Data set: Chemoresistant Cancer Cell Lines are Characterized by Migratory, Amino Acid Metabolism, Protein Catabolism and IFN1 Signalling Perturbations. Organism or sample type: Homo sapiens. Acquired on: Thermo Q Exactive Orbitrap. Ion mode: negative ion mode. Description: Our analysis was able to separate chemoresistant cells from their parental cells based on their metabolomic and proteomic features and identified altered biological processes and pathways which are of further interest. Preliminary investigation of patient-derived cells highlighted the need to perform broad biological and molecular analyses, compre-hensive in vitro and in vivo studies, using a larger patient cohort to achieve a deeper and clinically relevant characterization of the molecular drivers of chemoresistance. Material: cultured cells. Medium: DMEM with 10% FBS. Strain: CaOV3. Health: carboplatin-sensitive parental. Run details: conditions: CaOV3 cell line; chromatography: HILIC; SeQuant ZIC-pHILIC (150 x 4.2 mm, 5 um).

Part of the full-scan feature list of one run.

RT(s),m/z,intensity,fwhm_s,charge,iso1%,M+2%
944,168.9902,5.3e5,11,-,-,-
944,412.7600,5.3e5,5,-,-,-
944,183.9625,3.9e6,7,-,-,-
944,296.8430,2.8e6,5,-,-,-
944,364.8113,2.5e6,5,-,-,-
944,298.8399,2.4e6,6,-,-,-
944,101.0605,2.2e6,41,-,-,-
944,134.8945,2.0e6,8,-,-,-
944,362.8151,1.9e6,5,-,-,-
944,402.8069,1.8e6,4,-,-,-
944,202.8860,1.8e6,8,-,-,-
944,404.8044,1.7e6,5,-,-,-
944,470.7752,1.3e6,5,-,-,-
944,300.8368,1.2e6,5,-,-,-
944,528.7348,1.1e6,4,-,-,-
944,224.9909,9.7e5,10,-,-,-
944,337.8752,8.0e5,5,-,-,-
944,301.8769,7.3e5,6,-,-,-
944,464.7606,7.1e5,4,-,-,-
944,354.8019,7.0e5,5,-,-,-
944,261.1370,6.5e5,13,-,-,-
945,104.0350,4.7e6,3,-,-,-
945,306.8531,3.4e6,6,-,-,-
945,344.8484,2.8e6,6,-,-,-
945,410.8199,2.8e6,5,-,-,-
945,279.9168,2.0e6,6,-,-,-
945,160.9411,1.9e6,11,-,-,-
945,468.7791,1.9e6,4,-,-,-
945,186.9753,1.9e6,7,-,-,-
945,412.8171,1.9e6,5,-,-,-
945,346.8456,1.9e6,6,-,-,-
945,176.8254,1.5e6,11,-,-,-
945,516.7838,1.4e6,4,-,-,-
945,252.9468,1.3e6,6,-,-,-
945,281.9136,1.2e6,6,-,-,-
945,345.8882,1.2e6,6,-,-,-
945,242.8781,9.9e5,6,-,-,-
945,450.8129,9.2e5,6,-,-,-
945,174.9776,9.0e5,8,-,-,-
945,89.0153,8.1e5,5,-,-,-
945,339.8724,8.0e5,4,-,-,-
945,405.8437,7.2e5,4,-,-,-
945,171.0660,6.8e5,46,-,-,-
945,385.8805,6.7e5,5,-,-,-
945,188.9721,6.6e5,7,-,-,-
945,453.8503,5.8e5,4,-,-,-
946,138.8598,3.7e6,11,-,-,-
946,288.8868,3.5e6,5,-,-,-
946,392.8542,3.5e6,5,-,-,-
946,458.8259,3.1e6,5,-,-,-
946,142.9304,2.8e6,8,-,-,-
946,174.0880,1.6e6,10,-,-,-
946,330.8798,1.6e6,5,-,-,-
946,436.8439,1.5e6,6,-,-,-
946,498.8177,1.5e6,5,-,-,-
946,564.7897,1.3e6,5,-,-,-
946,201.0377,1.2e6,16,-,-,-
946,460.8241,1.1e6,6,-,-,-
946,223.9549,9.6e5,9,-,-,-
946,114.9542,9.2e5,7,-,-,-
946,329.9182,9.0e5,11,-,-,-
946,622.7489,7.2e5,4,-,-,-
946,388.8384,6.7e5,6,-,-,-
946,494.8036,6.1e5,4,-,-,-
946,604.7822,5.6e5,6,-,-,-
946,670.7540,5.4e5,5,-,-,-
946,207.8912,5.4e5,5,-,-,-
947,287.9298,4.1e6,7,-,-,-
947,167.0322,3.6e6,24,1,12,-
947,221.9581,3.0e6,9,-,-,-
947,393.8938,2.6e6,7,-,-,-
947,327.9224,2.5e6,8,-,-,-
947,354.8589,2.3e6,5,-,-,-
947,139.0010,1.9e6,8,-,-,-
947,546.8227,1.9e6,9,-,-,-
947,440.8862,1.8e6,20,-,-,-
947,220.9183,1.6e6,6,-,-,-
947,229.0326,1.4e6,20,-,-,-
947,216.9703,1.2e6,17,-,-,-
947,414.8617,1.0e6,5,-,-,-
947,499.8581,1.0e6,7,-,-,-
947,824.7235,9.9e5,8,-,-,-
947,131.9831,8.3e5,11,-,-,-
947,224.9156,7.9e5,9,-,-,-
947,395.8910,6.6e5,5,-,-,-
947,209.8882,6.2e5,6,-,-,-
947,292.9396,5.5e5,7,-,-,-
948,312.9137,5.2e6,20,-,-,-
948,506.8308,4.0e6,12,-,-,-
948,440.8593,3.1e6,18,-,-,-
948,268.9239,3.0e6,21,-,-,-
948,356.9033,2.5e6,19,-,-,-
948,484.8491,2.3e6,12,-,-,-
948,347.8844,2.2e6,9,-,-,-
948,378.8850,2.0e6,19,-,-,-
948,87.0085,1.9e6,92,-,-,-
948,145.9832,1.9e6,26,-,-,-
948,547.8632,1.6e6,12,-,-,-
948,367.8810,1.4e6,9,-,-,-
948,718.7590,1.2e6,8,-,-,-
